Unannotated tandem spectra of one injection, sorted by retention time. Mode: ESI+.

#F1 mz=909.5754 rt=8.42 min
m/e  Rel. Int.
909.5742  1000
741.0732  14
692.2634  16
688.3297  13
573.8735  14
526.1111  14
463.7701  13
462.0416  13
372.0565  13
327.9460  13
309.9941  15
268.9978  14
200.8482  12
157.8551  14
145.0887  13
123.0225  13
68.0399  12
59.0455  14

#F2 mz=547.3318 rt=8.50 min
m/e  Rel. Int.
547.3434  1000
546.3304  151

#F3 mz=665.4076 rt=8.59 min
m/e  Rel. Int.
665.4056  1000
522.2902  10
521.2906  29
510.2565  22
509.2538  16
482.2659  15
481.2564  12
323.2561  6
184.0723  9

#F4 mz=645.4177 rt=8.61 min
m/e  Rel. Int.
645.5497  28
645.4160  1000
644.4042  105

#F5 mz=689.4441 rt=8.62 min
m/e  Rel. Int.
689.4417  1000
575.3344  7

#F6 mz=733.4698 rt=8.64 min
m/e  Rel. Int.
733.4686  1000
716.9700  8
549.7977  9
476.4244  7
459.0854  8
454.9551  7
409.2753  8
362.0994  7
310.1707  7
106.0386  8
91.8909  7
86.0283  8
54.9378  7

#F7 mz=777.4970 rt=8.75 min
m/e  Rel. Int.
777.4940  1000
479.2462  6

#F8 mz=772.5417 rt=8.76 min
m/e  Rel. Int.
668.3179  284
644.4110  1000
639.3613  310
619.0538  264
573.3738  370
552.3675  277
397.4427  428
359.6542  241
344.1150  250
325.2264  255
315.8959  308
230.9597  302
222.0256  260
217.0305  280
213.7693  259
179.9540  232
169.9614  226
163.8688  368
105.1292  270
102.0051  258
84.0454  230
80.9766  241
69.9247  230

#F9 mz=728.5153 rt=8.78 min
m/e  Rel. Int.
600.3709  1000

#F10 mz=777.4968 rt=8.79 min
m/e  Rel. Int.
777.4937  1000
743.5008  10
711.7722  10
640.3477  10
615.1150  9
536.1445  9
492.4510  9
469.1185  9
440.4807  8
439.3849  9
391.4517  10
244.8760  10
224.8534  9
193.1889  10
161.9680  10
97.8736  8
96.0739  8
81.0720  8
80.9907  9
75.9599  9
65.0019  9
61.0619  7
54.0227  8

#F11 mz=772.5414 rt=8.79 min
m/e  Rel. Int.
738.6489  592
604.2191  586
567.3212  715
505.1636  686
426.6609  609
360.9888  1000
335.1486  629
202.0813  621
181.0861  680
70.0910  558

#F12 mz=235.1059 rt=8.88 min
m/e  Rel. Int.
235.1056  1000
152.0419  21
151.0386  483
111.0532  187

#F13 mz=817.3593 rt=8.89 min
m/e  Rel. Int.
815.4803  1000
766.3405  219
729.3033  250
677.5522  362
598.7066  336
507.2747  225
485.9220  241
474.0033  262
310.1383  262
266.2858  358
265.2029  233
259.8639  229
242.1973  220
169.0341  261
139.9972  216
135.1001  232
120.9010  264
110.8791  266
108.9228  237
82.9439  215
76.9859  222
53.8970  227

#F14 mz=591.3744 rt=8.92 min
m/e  Rel. Int.
591.3693  1000
556.3525  9
555.3513  5
447.2540  8

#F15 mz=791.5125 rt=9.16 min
m/e  Rel. Int.
791.5097  1000
761.4988  9
481.2600  8
479.2396  6
463.2470  5

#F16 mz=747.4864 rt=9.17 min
m/e  Rel. Int.
747.4827  313
719.4794  246
718.4767  1000
717.4648  171
522.8715  64
333.3719  63
304.3485  55
298.3384  61
102.0398  58
94.0708  56
89.9852  56
84.9379  65
58.8973  53

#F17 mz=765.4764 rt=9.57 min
m/e  Rel. Int.
722.0869  1000
619.4495  872
408.1861  973
232.1986  895
211.2697  846
190.0219  830
124.8298  790
108.1369  861
99.0240  793
58.9254  781
54.8958  704

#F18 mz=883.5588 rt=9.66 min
m/e  Rel. Int.
883.7692  28
883.7036  31
883.5564  1000

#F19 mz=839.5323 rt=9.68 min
m/e  Rel. Int.
839.7296  36
839.6635  44
839.5300  1000

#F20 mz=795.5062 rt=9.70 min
m/e  Rel. Int.
795.5035  1000
169.0257  11
124.9991  25

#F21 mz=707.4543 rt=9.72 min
m/e  Rel. Int.
707.6055  33
707.5565  39
707.4516  1000

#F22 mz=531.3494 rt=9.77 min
m/e  Rel. Int.
531.3483  1000

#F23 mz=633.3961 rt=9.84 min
m/e  Rel. Int.
457.7050  632
433.2423  763
387.2619  623
321.9603  1000
225.9673  821
203.1022  673
109.9745  657
75.0311  645
54.9470  674

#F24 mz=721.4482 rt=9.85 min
m/e  Rel. Int.
668.3101  375
521.2843  1000
508.0783  381
459.2005  404
445.2465  369
435.5044  389
359.1651  388
217.0103  429
208.1912  468
178.8098  357
100.1011  354
99.0087  342
85.9068  365
81.0551  371
58.9274  332

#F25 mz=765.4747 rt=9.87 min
m/e  Rel. Int.
765.4837  1000
721.9211  14
676.6492  13
595.4026  13
594.2254  15
565.3118  29
403.1898  13
320.0479  14
261.2263  13
250.0090  15
171.9901  14
161.9665  14
153.9532  16
146.8729  13
142.0651  13
129.1641  15

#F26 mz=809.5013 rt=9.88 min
m/e  Rel. Int.
313.1249  515
259.9494  605
208.9451  615
185.0264  984
182.8486  1000
130.1628  497
124.1034  523
103.8612  575
99.1124  522
86.0810  549
86.0763  595
76.0198  536
66.0289  597
63.9911  548

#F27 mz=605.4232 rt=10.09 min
m/e  Rel. Int.
605.4205  1000

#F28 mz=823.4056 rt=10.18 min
m/e  Rel. Int.
654.5490  172
566.7486  180
563.5970  166
559.3198  172
456.8710  189
359.7240  177
325.2710  560
321.2412  1000
276.8337  170
273.3145  174
259.7845  158
186.8406  163
170.9495  184
169.0252  395
168.9072  195
155.0930  187
133.0847  195
124.9993  680
115.0933  159
108.9487  176
98.9483  152
96.0146  187
89.0589  385
65.9941  147

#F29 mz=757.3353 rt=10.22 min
m/e  Rel. Int.
631.4260  374
630.4240  1000
463.2495  52

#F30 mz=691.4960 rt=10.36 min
m/e  Rel. Int.
691.4935  1000
460.9204  6
398.0661  6
150.1906  7
100.0516  5
91.9892  5

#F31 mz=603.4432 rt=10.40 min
m/e  Rel. Int.
603.4421  1000

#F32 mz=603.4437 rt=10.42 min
m/e  Rel. Int.
603.4420  1000

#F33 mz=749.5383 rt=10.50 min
m/e  Rel. Int.
749.5352  1000

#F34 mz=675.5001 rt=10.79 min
m/e  Rel. Int.
675.4977  1000

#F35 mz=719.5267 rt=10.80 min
m/e  Rel. Int.
719.5255  1000

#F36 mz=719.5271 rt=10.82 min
m/e  Rel. Int.
719.6819  31
719.6340  36
719.5249  1000

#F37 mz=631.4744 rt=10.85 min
m/e  Rel. Int.
631.4736  1000

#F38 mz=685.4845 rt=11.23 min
m/e  Rel. Int.
685.4827  1000
609.3852  10
518.7460  9
508.6561  8
461.9554  8
286.3272  9
181.1301  8
174.1359  9
105.0021  8
84.9236  9

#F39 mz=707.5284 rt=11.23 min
m/e  Rel. Int.
414.8878  22
337.3084  1000
133.0843  54
89.0590  63
83.0841  28

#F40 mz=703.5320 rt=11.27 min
m/e  Rel. Int.
703.6835  27
703.5303  1000

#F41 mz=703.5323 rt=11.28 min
m/e  Rel. Int.
703.5306  1000

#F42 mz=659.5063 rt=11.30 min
m/e  Rel. Int.
659.5035  1000
207.0623  14
206.4809  15
193.8021  11
51.4845  12

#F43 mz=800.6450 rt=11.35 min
m/e  Rel. Int.
718.4881  629
381.2160  713
292.7918  671
244.0587  591
233.9100  644
158.8480  1000
127.1282  947
127.1192  679
85.1001  586
83.9343  657

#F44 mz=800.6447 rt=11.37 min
m/e  Rel. Int.
325.3087  1000
103.0751  278
85.1009  389
61.0794  220

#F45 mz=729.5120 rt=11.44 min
m/e  Rel. Int.
729.5095  1000
529.3325  10

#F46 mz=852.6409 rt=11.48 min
m/e  Rel. Int.
323.2566  1000
305.2479  39
283.2634  27
279.2328  24
133.0860  45
89.0588  57

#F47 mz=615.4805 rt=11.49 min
m/e  Rel. Int.
615.6035  29
615.5634  28
615.4786  1000
614.4281  28
614.3326  18

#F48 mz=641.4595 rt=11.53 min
m/e  Rel. Int.
641.4572  1000

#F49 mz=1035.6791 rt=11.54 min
m/e  Rel. Int.
1035.6765  1000
705.4313  17
633.2853  17
545.3216  31
398.9023  18
337.9557  15
238.9657  17
225.9587  16
224.0661  16
177.8222  15
173.1425  19
155.9082  15
152.0869  19
150.9229  18
137.9620  15
127.1223  20
82.9143  18
70.9067  16
67.0145  15
52.0737  14

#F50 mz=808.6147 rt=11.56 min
m/e  Rel. Int.
615.5899  40
539.9520  39
439.0596  39
438.1092  43
418.8881  42
323.2567  1000
263.0402  41
239.0318  36
227.1984  36
135.9524  36
133.0843  45
117.0894  45
89.0590  78
57.0711  43

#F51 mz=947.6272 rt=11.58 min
m/e  Rel. Int.
947.6245  1000
837.5314  14
746.8203  15
536.2864  14
501.2982  27
457.2720  14
119.0493  14

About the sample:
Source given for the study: environmental samples
Acquired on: LTQ Orbitrap Elite
Material: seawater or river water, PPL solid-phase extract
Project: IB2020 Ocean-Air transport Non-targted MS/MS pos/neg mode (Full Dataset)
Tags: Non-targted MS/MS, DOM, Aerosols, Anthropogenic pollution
